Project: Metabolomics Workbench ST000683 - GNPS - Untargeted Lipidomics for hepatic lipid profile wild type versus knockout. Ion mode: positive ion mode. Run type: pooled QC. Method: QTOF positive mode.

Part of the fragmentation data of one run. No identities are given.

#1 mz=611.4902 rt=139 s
104.1055 ... 3
184.0719 ... 8
295.1942 ... 67
355.2201 ... 5
355.2416 ... 3
506.3619 ... 7
524.3695 ... 100
525.3782 ... 4
551.4340 ... 83
611.4967 ... 9

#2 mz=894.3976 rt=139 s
521.1432 ... 5
594.1693 ... 10
616.1793 ... 7
638.1611 ... 77
656.1723 ... 4
894.3992 ... 100

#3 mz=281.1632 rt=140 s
121.0270 ... 4
122.0329 ... 3
123.0312 ... 3
149.0232 ... 59
150.0262 ... 91
151.0286 ... 100
205.0919 ... 3
206.0907 ... 9
207.0908 ... 18
239.1514 ... 3
240.0990 ... 2
281.1646 ... 25

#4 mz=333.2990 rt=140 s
151.0920 ... 29
185.1199 ... 36
186.1143 ... 29
213.0575 ... 31
213.0831 ... 47
242.1773 ... 62
250.2289 ... 87
255.0761 ... 34
273.0813 ... 66
282.1701 ... 81
284.2318 ... 81
316.2467 ... 28
316.2635 ... 47
333.2990 ... 100

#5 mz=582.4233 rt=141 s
104.1077 ... 2
184.0729 ... 11
506.3584 ... 9
524.3684 ... 100
582.4214 ... 14

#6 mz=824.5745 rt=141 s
465.2347 ... 12
487.2802 ... 13
524.3635 ... 4
546.3492 ... 57
547.3481 ... 2
568.3179 ... 3
568.3369 ... 3
824.5692 ... 100

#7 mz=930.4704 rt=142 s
524.3559 ... 2
546.3525 ... 5
616.1758 ... 100
674.2201 ... 31
872.4259 ... 3
930.4736 ... 19

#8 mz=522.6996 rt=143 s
59.0606 ... 6
104.1086 ... 13
184.0726 ... 100
403.1975 ... 6
459.2204 ... 60
477.2188 ... 5
477.2339 ... 24
491.7955 ... 14
492.2880 ... 8
500.7975 ... 19
501.2982 ... 28
504.3403 ... 21
506.3599 ... 17
507.3744 ... 6

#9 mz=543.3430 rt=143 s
104.1081 ... 8
162.9469 ... 2
240.0987 ... 2
316.9523 ... 1
341.3072 ... 4
447.2200 ... 2
459.2165 ... 4
503.2489 ... 1
506.2890 ... 3
506.3613 ... 12
507.3687 ... 2
513.8080 ... 6
514.3040 ... 1
543.3436 ... 100

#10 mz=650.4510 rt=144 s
184.0733 ... 17
506.3438 ... 3
506.3674 ... 3
524.3710 ... 98
650.4454 ... 100

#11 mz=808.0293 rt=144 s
487.2779 ... 24
488.2850 ... 3
543.3424 ... 3
546.3524 ... 100
547.3547 ... 14
808.0337 ... 22

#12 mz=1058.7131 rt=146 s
104.1074 ... 1
487.2767 ... 1
506.3632 ... 1
524.3703 ... 6
525.3743 ... 1
538.3866 ... 1
546.3527 ... 4
547.3533 ... 1
797.0367 ... 1
1047.7316 ... 20
1048.7369 ... 6
1055.3417 ... 1
1055.8384 ... 1
1058.7178 ... 100

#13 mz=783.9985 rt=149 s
104.1077 ... 3
184.0733 ... 6
506.3602 ... 6
524.3706 ... 100
525.3762 ... 15
543.3441 ... 5
784.0037 ... 27

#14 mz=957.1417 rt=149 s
104.1074 ... 4
487.2810 ... 6
546.3534 ... 29
547.3575 ... 4
562.3202 ... 2
616.1770 ... 58
617.1794 ... 100
674.2292 ... 18
675.2327 ... 42
816.0144 ... 11
816.5183 ... 6
901.4597 ... 3
957.1430 ... 53

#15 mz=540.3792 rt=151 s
59.0623 ... 7
89.0605 ... 8
133.0850 ... 18
177.1125 ... 12
221.1441 ... 3
239.1450 ... 2
283.1764 ... 4
327.2022 ... 76
341.3075 ... 14
421.2762 ... 3
464.3141 ... 8
482.3220 ... 45
523.4222 ... 37
540.3762 ... 100

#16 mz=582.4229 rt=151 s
104.1072 ... 2
184.0730 ... 10
506.3582 ... 8
524.3704 ... 100
582.4260 ... 13

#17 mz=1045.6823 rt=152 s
504.3092 ... 32
524.3650 ... 100
524.3825 ... 37
525.3766 ... 30
562.3171 ... 24
563.3201 ... 27
564.3246 ... 44
637.2987 ... 49
638.3111 ... 69
655.3366 ... 28
940.5285 ... 35
984.6019 ... 56
1001.5846 ... 64
1001.6216 ... 42

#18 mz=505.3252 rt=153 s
195.0022 ... 2
342.3084 ... 12
382.3021 ... 2
443.2532 ... 2
444.2536 ... 22
461.2602 ... 10
462.2655 ... 100

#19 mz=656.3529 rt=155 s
526.1841 ... 3
527.1855 ... 6
582.2431 ... 8
583.2485 ... 30
637.3046 ... 3
638.3060 ... 2
639.3113 ... 100

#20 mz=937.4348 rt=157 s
301.1414 ... 36
659.2879 ... 100
937.4386 ... 92

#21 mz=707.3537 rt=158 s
71.0620 ... 16
184.0715 ... 5
327.2206 ... 1
429.2425 ... 2
618.1772 ... 2
646.2717 ... 1
647.1411 ... 2
647.1827 ... 4
647.3045 ... 3
647.3306 ... 1
647.3988 ... 1
649.1884 ... 2
656.7894 ... 2
707.3629 ... 100

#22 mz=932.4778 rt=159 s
581.2416 ... 12
637.3053 ... 100
654.3317 ... 46
932.4734 ... 15

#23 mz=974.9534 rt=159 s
581.2405 ... 13
637.3043 ... 100
638.3069 ... 21
639.3100 ... 3
640.3181 ... 2
654.3314 ... 17
655.3394 ... 4
659.2856 ... 76
660.2891 ... 14
966.4495 ... 2
974.9568 ... 52

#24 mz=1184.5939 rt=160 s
119.0861 ... 2
397.1994 ... 5
411.1797 ... 3
531.2736 ... 100
546.3535 ... 2
547.3589 ... 3
548.2999 ... 12
637.3031 ... 9
654.3294 ... 3
1184.6003 ... 57

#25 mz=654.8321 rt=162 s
337.0248 ... 3
393.0864 ... 3
525.1810 ... 7
526.1844 ... 8
581.2438 ... 22
582.2468 ... 33
637.3058 ... 36
638.3096 ... 100

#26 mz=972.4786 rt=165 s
335.1282 ... 9
336.1268 ... 3
525.1811 ... 3
554.2495 ... 3
581.2223 ... 3
581.2415 ... 9
616.1764 ... 100
617.1748 ... 4
637.3024 ... 74
638.3043 ... 9
654.3269 ... 12
654.3464 ... 6
655.3289 ... 11
873.3561 ... 3

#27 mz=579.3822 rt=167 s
301.1414 ... 100
570.9122 ... 5
571.4099 ... 2

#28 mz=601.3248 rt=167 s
71.0618 ... 27
133.0850 ... 3
177.1124 ... 4
221.1448 ... 1
265.1697 ... 2
437.1855 ... 2
480.8177 ... 2
583.4177 ... 2
584.4203 ... 2
592.9246 ... 6
592.9564 ... 3
593.4121 ... 3
599.5176 ... 3
601.3282 ... 100

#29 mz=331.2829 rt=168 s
59.0636 ... 8
91.0548 ... 47
92.0570 ... 25
98.9845 ... 21
149.0241 ... 61
150.0278 ... 36
205.0847 ... 22
206.0908 ... 32
239.2367 ... 11
289.1630 ... 9
301.1665 ... 11
313.2774 ... 51
314.1459 ... 100
314.2689 ... 12

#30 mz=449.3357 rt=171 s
59.0630 ... 47
331.2494 ... 1
414.3336 ... 3
432.3020 ... 1
449.3396 ... 100

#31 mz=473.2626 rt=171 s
59.0633 ... 11
59.0776 ... 1
88.1132 ... 1
195.1088 ... 2
295.1994 ... 1
301.1423 ... 2
342.3624 ... 4
394.8863 ... 1
413.2440 ... 1
413.2785 ... 8
473.2617 ... 100

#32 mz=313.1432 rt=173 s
81.0768 ... 2
91.0547 ... 71
110.0644 ... 3
149.0229 ... 100
170.0799 ... 3
205.0857 ... 42
212.1301 ... 5
229.1570 ... 9
239.0730 ... 5
253.1354 ... 3
263.2353 ... 5
295.2328 ... 6
296.1595 ... 4
313.1449 ... 51

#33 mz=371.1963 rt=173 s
59.0643 ... 59
88.1098 ... 6
101.0587 ... 3
129.0574 ... 19
147.0638 ... 4
179.0846 ... 3
197.1027 ... 11
241.1835 ... 5
266.9933 ... 9
268.2649 ... 17
311.0242 ... 8
354.3462 ... 15
355.0784 ... 21
371.2001 ... 100

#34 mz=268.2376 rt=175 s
84.0819 ... 15
108.0796 ... 16
125.0678 ... 10
125.1084 ... 9
126.0887 ... 17
126.0988 ... 7
143.1553 ... 100
149.0289 ... 15
152.1081 ... 21
167.1570 ... 24
209.1629 ... 43
251.1834 ... 20
251.1935 ... 9
268.2348 ... 41

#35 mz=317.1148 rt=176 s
59.0647 ... 2
81.0674 ... 2
88.1054 ... 2
98.9751 ... 4
136.9201 ... 1
196.9491 ... 5
239.0953 ... 3
256.9633 ... 23
256.9863 ... 3
257.1096 ... 4
282.2166 ... 3
282.2588 ... 4
300.1744 ... 3
317.1158 ... 100

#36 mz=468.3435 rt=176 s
62.0604 ... 1
75.0472 ... 1
85.0336 ... 1
155.0131 ... 1
283.1695 ... 1
294.3095 ... 1
296.3202 ... 1
327.3282 ... 2
407.2955 ... 1
409.3497 ... 1
425.3021 ... 20
450.3375 ... 13
451.3627 ... 3
468.3426 ... 100

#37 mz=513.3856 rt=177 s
89.0555 ... 16
133.0844 ... 16
177.1157 ... 8
240.2258 ... 53
266.1659 ... 12
328.2098 ... 10
379.2756 ... 15
430.3395 ... 27
453.1819 ... 36
453.1949 ... 37
453.2343 ... 42
496.4023 ... 8
504.8736 ... 100
505.3761 ... 30

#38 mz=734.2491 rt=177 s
616.1744 ... 100
638.1526 ... 4
674.2277 ... 17
734.2455 ... 12

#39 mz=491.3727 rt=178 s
89.0611 ... 5
101.1069 ... 4
133.0854 ... 6
177.1117 ... 5
362.1819 ... 5
362.2254 ... 4
370.7373 ... 4
418.2474 ... 7
435.1815 ... 3
448.2818 ... 10
474.3121 ... 19
482.8589 ... 25
483.3589 ... 8
491.3723 ... 100

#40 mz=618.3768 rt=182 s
88.1123 ... 28
397.2071 ... 2
435.1727 ... 5
499.1570 ... 4
500.1543 ... 3
531.2696 ... 5
545.1440 ... 2
558.1654 ... 6
559.1672 ... 23
559.1952 ... 3
572.1836 ... 2
583.4144 ... 1
616.2201 ... 2
618.3780 ... 100

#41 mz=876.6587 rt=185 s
133.0862 ... 1
313.3109 ... 1
575.5124 ... 1
576.5016 ... 1
577.5175 ... 30
579.5202 ... 1
602.5206 ... 1
603.5342 ... 18
605.5392 ... 1
815.5373 ... 1
858.5872 ... 1
859.6318 ... 5
859.7842 ... 1
876.6569 ... 100

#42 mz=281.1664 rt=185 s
121.0308 ... 5
122.0309 ... 3
123.0326 ... 4
149.0226 ... 51
150.0264 ... 65
151.0287 ... 100
205.0894 ... 2
206.0882 ... 7
207.0911 ... 22
219.0837 ... 2
281.1683 ... 17

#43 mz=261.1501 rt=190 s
98.9752 ... 100
99.9784 ... 19
139.9977 ... 23
141.0029 ... 40
159.0295 ... 32
160.0004 ... 28
160.0346 ... 22
160.0780 ... 16
179.1212 ... 13
208.1697 ... 9
226.1931 ... 19
243.1995 ... 15
244.1436 ... 20
244.1965 ... 20

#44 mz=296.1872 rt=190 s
121.0283 ... 3
149.0230 ... 100
205.0854 ... 16
279.1590 ... 17

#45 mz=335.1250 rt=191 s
84.0816 ... 1
91.0548 ... 1
149.0205 ... 5
151.0518 ... 1
192.1113 ... 2
213.0579 ... 3
252.2011 ... 4
335.1241 ... 100

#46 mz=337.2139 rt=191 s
59.0629 ... 100
254.1526 ... 6
277.2489 ... 5
279.0947 ... 13
295.2166 ... 6
319.2686 ... 3
337.2112 ... 76

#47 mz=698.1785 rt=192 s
498.1509 ... 3
521.1411 ... 11
557.4227 ... 2
594.1699 ... 15
638.1569 ... 100
698.1818 ... 50

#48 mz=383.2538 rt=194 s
301.1384 ... 4
323.2256 ... 100
383.2514 ... 53

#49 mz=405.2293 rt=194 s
323.2252 ... 80
327.9594 ... 2
345.2208 ... 6
345.2976 ... 2
363.2169 ... 2
364.2469 ... 13
387.3512 ... 2
405.2290 ... 100

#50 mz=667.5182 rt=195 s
301.1423 ... 1
309.2105 ... 15
323.2243 ... 21
341.2334 ... 1
383.2484 ... 3
607.4941 ... 20
665.4047 ... 1
667.5173 ... 100

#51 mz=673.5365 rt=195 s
329.2414 ... 100
367.2781 ... 16
389.2608 ... 4
613.5027 ... 13
614.1823 ... 3
616.1790 ... 2
638.1365 ... 2
673.5285 ... 88

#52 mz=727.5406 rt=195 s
309.2083 ... 13
323.2260 ... 10
383.2455 ... 5
443.2670 ... 16
607.4958 ... 16
667.5180 ... 100
727.5366 ... 11

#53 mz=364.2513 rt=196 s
151.0953 ... 3
152.0624 ... 3
255.2587 ... 3
323.2264 ... 100
323.3119 ... 5
328.3009 ... 4
329.1871 ... 5
329.2487 ... 3
329.2981 ... 35
346.3053 ... 4
347.1603 ... 3
347.3060 ... 44
364.2523 ... 4

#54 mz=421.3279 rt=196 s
59.0625 ... 3
143.1546 ... 6
169.0263 ... 8
313.9959 ... 3
326.0519 ... 3
335.1959 ... 2
338.2036 ... 7
339.2027 ... 12
361.0407 ... 2
361.1504 ... 7
363.2433 ... 9
379.1898 ... 3
403.3388 ... 3
421.3279 ... 100

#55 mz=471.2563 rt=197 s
59.0650 ... 8
113.0575 ... 16
274.2635 ... 6
301.1360 ... 13
301.1516 ... 11
328.2962 ... 7
329.2469 ... 34
413.2678 ... 79
413.2973 ... 10
427.1854 ... 5
453.2629 ... 5
453.3606 ... 8
454.2220 ... 5
471.2596 ... 100

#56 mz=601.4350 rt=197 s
59.0625 ... 6
221.1807 ... 1
261.0432 ... 1
336.2824 ... 1
413.3157 ... 18
481.2152 ... 16
525.3602 ... 8
541.1609 ... 3
541.2353 ... 3
541.2888 ... 2
541.3709 ... 2
543.3735 ... 5
543.3959 ... 3
601.4328 ... 100

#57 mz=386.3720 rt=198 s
59.0628 ... 100
88.1133 ... 12
244.1895 ... 11
313.1132 ... 11
326.2341 ... 20
327.0773 ... 33
351.2889 ... 18
351.3234 ... 21
369.1189 ... 13
369.1899 ... 34
369.2757 ... 14
369.2930 ... 21
369.3262 ... 18
369.3608 ... 16

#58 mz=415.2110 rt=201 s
88.1153 ... 15
100.0421 ... 8
119.0850 ... 95
135.0771 ... 7
219.0860 ... 12
295.1937 ... 27
295.2139 ... 14
303.1540 ... 54
354.9214 ... 16
355.2513 ... 97
355.2665 ... 78
398.2401 ... 13
398.2838 ... 8
415.2053 ... 100

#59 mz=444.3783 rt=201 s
59.0621 ... 26
81.0722 ... 1
102.1291 ... 2
185.1167 ... 15
310.2250 ... 10
315.2488 ... 4
323.2239 ... 12
324.2265 ... 65
384.2578 ... 7
385.1246 ... 6
427.3719 ... 15
427.3933 ... 8
444.3819 ... 100

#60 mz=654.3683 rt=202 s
353.1856 ... 5
525.2054 ... 3
581.2753 ... 10
637.3314 ... 100
